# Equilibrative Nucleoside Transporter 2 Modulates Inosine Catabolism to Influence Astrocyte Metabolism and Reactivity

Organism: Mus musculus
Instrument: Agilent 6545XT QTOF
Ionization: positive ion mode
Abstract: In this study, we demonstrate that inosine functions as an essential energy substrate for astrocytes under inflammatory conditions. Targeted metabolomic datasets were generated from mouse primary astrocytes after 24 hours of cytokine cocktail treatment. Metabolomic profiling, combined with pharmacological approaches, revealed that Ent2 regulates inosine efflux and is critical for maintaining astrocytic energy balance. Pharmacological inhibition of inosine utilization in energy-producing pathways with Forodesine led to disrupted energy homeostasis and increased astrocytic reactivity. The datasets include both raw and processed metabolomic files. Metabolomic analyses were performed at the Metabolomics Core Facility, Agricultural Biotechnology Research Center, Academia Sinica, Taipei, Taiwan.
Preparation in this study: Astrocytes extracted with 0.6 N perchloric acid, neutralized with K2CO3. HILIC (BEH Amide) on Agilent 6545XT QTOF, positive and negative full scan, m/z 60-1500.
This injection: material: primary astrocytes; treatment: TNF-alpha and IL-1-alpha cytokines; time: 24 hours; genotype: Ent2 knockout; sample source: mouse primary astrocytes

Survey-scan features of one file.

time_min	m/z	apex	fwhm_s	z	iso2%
4.20	269.233	6.2e2	18	-	-
4.20	169.133	3.9e2	12	-	-
4.21	276.191	9.3e2	4	-	-
4.21	102.091	6.4e2	5	-	-
4.21	100.075	4.5e2	5	-	-
4.22	82.053	4.5e2	9	-	-
4.22	124.087	6.3e2	24	-	-
4.22	261.053	2.7e2	3	-	-
4.23	560.089	4.8e2	4	-	-
4.23	470.245	3.6e2	4	-	-
4.25	143.154	7.0e2	64	-	-
4.25	111.075	4.4e2	9	-	-
4.26	576.064	1.3e3	4	-	-
4.26	195.003	7.5e2	6	-	-
4.26	276.000	6.5e2	6	-	-
4.26	113.071	6.1e2	4	-	-
4.26	227.186	5.2e2	52	-	-
4.26	253.201	4.5e2	12	-	-
4.26	81.045	2.8e2	4	-	-
4.27	291.974	1.1e3	6	-	-
4.27	95.060	7.2e2	10	-	-
4.27	556.217	4.1e2	4	-	-
4.27	93.044	3.9e2	10	-	-
4.27	238.044	5.3e2	4	-	-
4.27	236.175	4.1e2	9	-	-
4.27	268.878	3.3e2	3	-	-
4.28	358.216	9.2e2	9	-	-
4.28	210.196	3.3e2	20	-	-
4.30	82.998	4.4e2	13	-	-
4.30	176.037	3.1e2	3	-	-
4.30	108.080	2.7e2	5	-	-
4.31	436.724	6.4e2	15	-	-
4.31	322.107	4.9e2	3	-	-
4.31	404.777	4.6e2	16	-	-
4.31	202.179	3.2e2	7	-	-
4.31	222.112	3.1e2	12	-	-
4.32	314.786	4.5e2	15	-	-
4.32	213.208	3.2e2	6	-	-
4.33	300.812	2.9e2	5	-	-
4.35	405.208	1.0e3	6	-	-
4.35	354.778	8.7e2	14	-	-
4.35	476.716	2.7e2	5	-	-
4.37	588.188	6.1e2	5	-	-
4.37	370.752	3.8e2	11	-	-
4.38	298.813	8.9e2	29	-	-
4.38	322.831	2.8e2	11	-	-
4.40	111.075	3.0e2	4	-	-
4.41	381.079	7.7e2	5	-	-
4.41	186.197	3.9e2	34	-	-
4.42	96.080	1.0e3	74	-	-
4.42	172.181	9.4e2	57	-	-
4.42	225.206	5.7e2	19	-	-
4.42	202.179	4.0e2	2	-	-
4.42	125.071	3.3e2	9	-	-
4.44	437.302	2.8e2	10	-	-
4.45	95.086	3.9e2	6	-	-
4.46	499.010	5.9e2	2	-	-
4.46	483.036	5.0e2	2	-	-
4.46	392.057	4.4e2	2	-	-
4.47	348.068	6.0e2	2	-	-
4.47	290.134	5.1e2	2	-	-
4.47	219.025	4.9e2	3	-	-
4.47	358.052	4.0e2	2	-	-
4.47	294.057	2.9e2	2	-	-
4.48	262.128	1.2e3	4	-	-
4.48	496.995	1.0e3	4	-	-
4.48	481.021	7.9e2	4	-	-
4.48	292.041	6.3e2	3	-	-
4.48	463.317	2.8e2	5	-	-
4.49	258.181	1.5e3	7	-	-
4.49	534.951	5.6e2	2	-	-
4.49	518.977	4.5e2	3	-	-
4.49	280.092	3.1e2	4	-	-
4.50	215.139	5.8e2	7	-	-
4.51	259.113	5.0e2	5	-	-
4.51	131.033	4.0e2	2	-	-
4.51	429.239	2.8e2	4	-	-
4.52	446.935	1.1e3	3	-	-
4.52	241.129	1.1e3	4	-	-
4.52	207.997	9.4e2	4	-	-
4.52	229.979	9.2e2	4	-	-
4.52	296.116	8.9e2	5	-	-
4.52	414.988	7.7e2	3	-	-
4.52	452.943	6.4e2	3	-	-
4.52	113.023	6.2e2	3	-	-
4.52	653.926	4.5e2	2	-	-
4.52	637.952	4.5e2	2	-	-
4.52	247.953	3.2e2	3	-	-
4.52	448.934	3.2e2	2	-	-
4.52	430.962	1.3e3	4	-	-
4.52	468.918	9.0e2	3	-	-
4.52	57.034	5.0e2	3	-	-
4.52	484.891	4.7e2	3	-	-
4.52	192.024	4.0e2	3	-	-
4.52	225.970	2.8e2	2	-	-
4.53	263.925	5.8e2	4	-	-
4.54	99.099	6.7e2	68	-	-
4.54	121.064	3.2e2	9	-	-
4.55	129.102	1.2e3	9	-	-
4.56	213.207	3.3e2	6	-	-
4.56	177.124	2.3e2	5	-	-
4.57	162.899	3.3e2	2	-	-
4.57	109.075	2.7e2	9	-	-
4.57	298.813	5.1e2	3	-	-
4.57	108.080	3.7e2	4	-	-
4.58	81.913	5.4e2	81	-	-
4.58	144.927	5.2e2	4	-	-
4.58	112.099	5.2e2	7	-	-
4.58	91.054	3.7e2	8	-	-
4.58	75.092	3.2e2	5	-	-
4.59	79.054	3.3e2	8	-	-
4.62	347.084	8.9e2	4	-	-
4.62	88.039	6.3e2	4	-	-
4.62	424.912	3.6e2	2	-	-
4.62	209.956	7.8e2	4	-	-
4.62	74.024	6.2e2	4	-	-
4.62	402.930	5.8e2	3	-	-
4.62	418.904	4.7e2	2	-	-
4.62	440.887	4.3e2	2	-	-
4.62	233.937	3.4e2	3	-	-
4.63	215.964	7.2e2	4	-	-
4.63	277.139	4.1e2	7	-	-
4.64	348.070	4.3e2	3	-	-
4.64	249.910	4.1e2	4	-	-
4.65	100.075	4.7e2	14	-	-
4.66	115.076	2.8e2	3	-	-
4.67	463.317	3.0e2	5	-	-
4.67	437.302	2.7e2	5	-	-
4.68	116.070	1.6e3	4	-	-
4.68	113.115	8.9e2	63	-	-
4.68	245.113	8.1e2	3	-	-
4.68	162.076	7.0e2	3	-	-
4.68	142.142	6.9e2	35	-	-
4.68	113.060	3.3e2	3	-	-
4.68	303.025	3.0e2	3	-	-
4.69	181.109	1.1e3	5	-	-
4.69	210.086	7.4e2	5	-	-
4.69	198.087	5.3e2	4	-	-
4.69	93.044	3.0e2	3	-	-
4.70	116.106	4.7e2	6	-	-
4.71	178.873	1.0e3	26	-	-
4.74	156.102	1.3e3	5	-	-
4.74	354.778	5.8e2	24	-	-
4.76	298.813	7.4e2	23	-	-
4.77	338.805	5.7e2	22	-	-
4.77	436.724	4.3e2	22	-	-
4.77	91.054	4.2e2	9	-	-
4.77	130.050	3.9e2	8	-	-
4.77	404.777	3.7e2	5	-	-
4.77	98.975	1.5e3	42	-	-
4.77	120.065	5.9e2	4	-	-
4.77	135.044	2.8e2	6	-	-
4.77	139.075	2.5e2	5	-	-
4.78	249.108	5.4e2	4	-	-
4.78	204.226	4.0e2	24	-	-
4.78	108.080	3.0e2	4	-	-
4.79	210.196	4.4e2	50	-	-
4.80	103.955	3.7e2	16	-	-
4.80	200.095	2.9e2	5	-	-
4.81	82.065	1.0e3	74	-	-
4.82	308.091	1.4e3	3	-	-
4.82	463.958	7.8e2	3	-	-
4.82	179.049	7.5e2	2	-	-
4.82	330.072	7.2e2	3	-	-
4.82	447.984	6.9e2	3	-	-
4.82	485.939	4.7e2	2	-	-
4.82	167.107	4.3e2	8	-	-
4.82	186.197	3.3e2	5	-	-
4.82	501.913	3.2e2	2	-	-
4.82	140.126	4.6e2	76	-	-
4.83	196.856	3.3e2	3	-	-
4.84	100.113	5.0e2	7	-	-
4.86	82.914	5.1e2	88	-	-
4.86	109.101	2.7e2	5	-	-
4.87	153.138	5.7e2	81	-	-
4.87	227.186	3.6e2	21	-	-
4.87	232.139	3.0e2	3	-	-
4.89	77.038	3.9e2	47	-	-
4.92	560.077	4.1e2	2	-	-
4.92	322.830	3.7e2	12	-	-
4.92	471.102	3.6e2	2	-	-
4.93	129.102	2.6e2	4	-	-
4.94	202.179	4.7e2	54	-	-
4.94	314.786	3.8e2	22	-	-
4.94	56.049	2.5e2	5	-	-
4.94	139.075	2.5e2	5	-	-
4.95	282.839	5.8e2	22	-	-
4.95	162.899	5.1e2	24	-	-
4.95	121.064	3.0e2	4	-	-
4.96	130.159	4.6e2	27	-	-
4.97	103.955	4.9e2	19	-	-
4.97	165.054	3.9e2	20	-	-
4.97	186.196	3.3e2	4	-	-
4.97	125.107	1.1e3	55	-	-
4.97	420.750	6.4e2	21	-	-
4.99	246.181	3.8e2	5	-	-
4.99	109.076	3.6e2	28	-	-
5.00	468.093	8.9e2	3	-	-
5.00	423.980	5.5e2	3	-	-
5.00	370.051	4.8e2	3	-	-
5.00	479.245	3.7e2	2	-	-
5.01	130.142	1.4e3	66	-	-
5.01	426.047	9.1e2	3	-	-
5.01	386.025	7.5e2	3	-	-
5.01	194.117	7.1e2	61	-	-
5.01	408.007	4.3e2	3	-	-
5.01	125.071	3.7e2	23	-	-
5.02	119.035	3.7e2	2	-	-
5.02	70.065	7.8e2	59	-	-
5.02	515.154	7.1e2	3	-	-
5.02	225.131	5.5e2	83	-	-
5.02	200.094	2.9e2	10	-	-
5.03	82.998	6.3e2	35	-	-
5.05	110.096	1.4e3	64	-	-
5.05	58.065	1.1e3	43	-	-
5.05	147.168	6.9e2	22	-	-
5.05	127.075	2.4e2	5	-	-
5.06	55.054	6.1e2	46	-	-
5.07	322.259	1.1e3	19	-	-
5.07	668.024	1.2e3	4	-	-
5.07	705.980	4.8e2	3	-	-
5.07	345.130	2.8e2	4	-	-
5.08	630.069	1.3e3	3	-	-
5.08	683.998	1.1e3	3	-	-
5.08	375.097	1.0e3	5	-	-
5.08	86.060	8.2e2	9	-	-
5.08	186.075	6.7e2	3	-	-
5.08	167.107	4.4e2	33	-	-
5.08	144.065	3.0e2	2	-	-
5.08	130.050	2.5e2	4	-	-
5.09	138.055	5.2e2	3	-	-
5.09	437.302	3.9e2	23	-	-
5.09	446.135	3.9e2	2	-	-
5.09	442.964	3.3e2	2	-	-
5.09	399.347	3.2e2	8	-	-
5.09	102.055	3.1e2	3	-	-
5.10	258.110	1.6e3	3	-	-
5.10	196.868	6.0e2	4	-	-
5.10	429.239	4.3e2	25	-	-
5.10	78.985	4.0e2	5	-	-
5.10	124.086	3.9e2	13	-	-
5.10	463.317	3.7e2	23	-	-
5.10	104.071	3.4e2	5	-	-
5.10	137.097	3.2e2	5	-	-
5.11	123.055	9.2e2	5	-	-
5.11	212.841	8.0e2	4	-	-
5.11	333.195	5.4e2	5	-	-
5.11	169.085	3.8e2	13	-	-
5.11	122.081	3.6e2	13	-	-
5.11	129.102	2.9e2	2	-	-
5.12	261.174	8.4e2	35	-	-
5.12	101.060	4.5e2	26	-	-
5.12	201.102	4.7e2	35	-	-
5.12	686.095	4.4e2	2	-	-
5.12	139.075	3.4e2	11	-	-
5.12	56.049	2.6e2	4	-	-
5.12	103.086	2.5e2	2	-	-
5.13	702.068	5.9e2	3	-	-
5.13	111.079	4.9e2	57	-	-
5.13	90.110	4.6e2	41	-	-
5.13	113.060	4.4e2	30	-	-
5.14	320.218	7.4e2	9	-	-
5.14	335.073	3.7e2	2	-	-
5.15	125.071	4.3e2	5	-	-
5.16	156.149	9.9e2	27	-	-
5.16	298.813	5.4e2	4	-	-
5.16	162.899	3.9e2	5	-	-
5.16	420.750	3.6e2	2	-	-
5.17	144.927	8.4e2	5	-	-
5.17	282.838	4.5e2	4	-	-
5.17	354.779	3.7e2	4	-	-
5.17	79.054	3.6e2	16	-	-
5.17	436.724	3.0e2	3	-	-
5.18	338.805	4.7e2	4	-	-
5.18	204.226	3.8e2	5	-	-
5.18	169.085	3.8e2	15	-	-
5.19	94.929	4.1e2	6	-	-
5.19	165.054	3.0e2	2	-	-
5.20	384.980	5.0e2	2	-	-
5.20	108.080	3.3e2	6	-	-
5.21	134.027	3.4e2	3	-	-
5.21	82.998	3.1e2	3	-	-
5.21	325.043	5.4e2	2	-	-
5.21	213.207	3.7e2	19	-	-
5.22	88.022	3.0e2	3	-	-
5.23	511.095	1.2e3	3	-	-
5.23	700.148	1.0e3	2	-	-
5.23	490.225	8.2e2	2	-	-
5.23	291.926	3.3e2	4	-	-
5.24	184.073	8.2e2	4	-	-
5.24	115.076	4.8e2	47	-	-
5.24	154.059	3.9e2	3	-	-
5.24	451.238	3.6e2	2	-	-
5.24	91.055	3.6e2	15	-	-
5.24	130.049	2.7e2	2	-	-
5.25	234.024	1.3e3	3	-	-
5.25	194.033	1.2e3	2	-	-
5.25	672.068	1.1e3	2	-	-
5.25	656.094	7.8e2	2	-	-
5.25	98.000	6.7e2	3	-	-
5.25	87.055	5.3e2	3	-	-
5.25	694.049	4.6e2	2	-	-
5.26	564.081	1.2e3	3	-	-
5.26	269.944	5.3e2	3	-	-
5.26	548.107	5.1e2	2	-	-
5.26	304.161	3.4e2	2	-	-
5.26	402.096	2.6e2	3	-	-
5.26	446.135	4.2e2	10	-	-
5.26	78.985	4.1e2	12	-	-
5.26	253.970	4.0e2	3	-	-
5.26	174.896	2.9e2	3	-	-
5.27	196.877	6.5e2	5	-	-
5.27	212.851	5.9e2	5	-	-
5.27	222.112	5.7e2	58	-	-
5.27	213.207	3.8e2	6	-	-
5.27	399.346	3.1e2	14	-	-
5.28	94.930	3.6e2	2	-	-
5.29	176.875	1.6e3	3	-	-
5.29	121.064	3.1e2	4	-	-
5.29	182.081	2.8e2	6	-	-
5.30	144.927	5.1e2	6	-	-
5.30	124.086	3.7e2	10	-	-
5.31	225.206	3.2e2	5	-	-
5.31	227.186	2.5e2	6	-	-
5.31	447.066	1.4e3	3	-	-
5.31	362.014	7.1e2	3	-	-
5.31	346.041	5.9e2	3	-	-
5.31	405.008	4.4e2	3	-	-
5.32	112.051	1.3e3	4	-	-
5.32	298.096	9.5e2	6	-	-
5.32	251.160	3.8e2	6	-	-
5.32	102.055	3.2e2	7	-	-
5.32	108.080	2.9e2	4	-	-
5.32	264.089	2.7e2	3	-	-
5.33	97.028	1.4e3	5	-	-
5.33	408.991	1.3e3	5	-	-
5.33	424.964	1.2e3	4	-	-
5.33	697.099	7.5e2	2	-	-
5.33	735.054	5.7e2	2	-	-
5.33	109.064	4.0e2	6	-	-
5.33	104.071	3.4e2	10	-	-
5.33	139.075	3.4e2	7	-	-
5.33	462.920	3.2e2	3	-	-
5.34	357.122	1.1e3	5	-	-
5.34	446.947	6.7e2	4	-	-
5.34	138.066	5.3e2	53	-	-
5.34	82.997	4.0e2	7	-	-
5.34	119.035	3.3e2	3	-	-
5.34	153.091	3.2e2	4	-	-
5.34	127.075	3.1e2	6	-	-
5.35	393.017	4.4e2	4	-	-
5.35	468.928	3.7e2	2	-	-
5.36	75.091	3.7e2	5	-	-
5.36	165.054	2.8e2	5	-	-
5.36	113.115	6.3e2	7	-	-
5.36	90.110	3.6e2	6	-	-
5.37	116.070	3.4e2	2	-	-
5.38	122.081	4.7e2	8	-	-
5.38	123.055	2.8e2	4	-	-
5.39	203.150	1.6e3	3	-	-
5.39	196.877	6.4e2	2	-	-
5.39	116.107	5.8e2	32	-	-
5.39	59.060	5.1e2	26	-	-
5.39	121.101	4.6e2	56	-	-
5.40	258.110	1.3e3	2	-	-
5.40	278.880	4.9e2	2	-	-
5.40	142.947	3.9e2	8	-	-
5.40	125.071	3.5e2	9	-	-
5.40	130.159	3.2e2	4	-	-
5.41	294.853	7.6e2	3	-	-
5.41	103.955	4.5e2	20	-	-
5.41	310.828	4.5e2	3	-	-
5.41	174.896	1.3e3	8	-	-
5.41	158.922	7.2e2	8	-	-
5.41	156.042	3.3e2	2	-	-
5.41	250.986	3.3e2	6	-	-
5.43	356.075	6.8e2	3	-	-
5.44	98.984	1.6e3	5	-	-
5.44	416.859	5.0e2	5	-	-
5.44	280.963	4.5e2	7	-	-
5.44	252.053	4.4e2	2	-	-
5.44	454.815	3.2e2	4	-	-
5.46	400.899	4.6e2	5	-	-
5.47	450.017	1.1e3	3	-	-
5.47	512.038	5.8e2	2	-	-
5.48	348.070	1.0e3	3	-	-
5.49	223.976	9.0e2	20	-	-
5.49	590.240	6.5e2	4	-	-
5.51	324.059	4.9e2	3	-	-
5.51	202.179	2.9e2	3	-	-
5.51	59.061	2.8e2	2	-	-
5.53	251.981	4.3e2	15	-	-
5.54	149.023	6.7e2	20	-	-
5.56	321.000	7.2e2	4	-	-
5.56	120.966	6.1e2	12	-	-
5.56	424.063	5.4e2	2	-	-
5.56	198.027	5.3e2	2	-	-
5.56	164.008	1.3e3	6	-	-
5.56	532.185	5.5e2	2	-	-
5.57	305.026	1.1e3	5	-	-
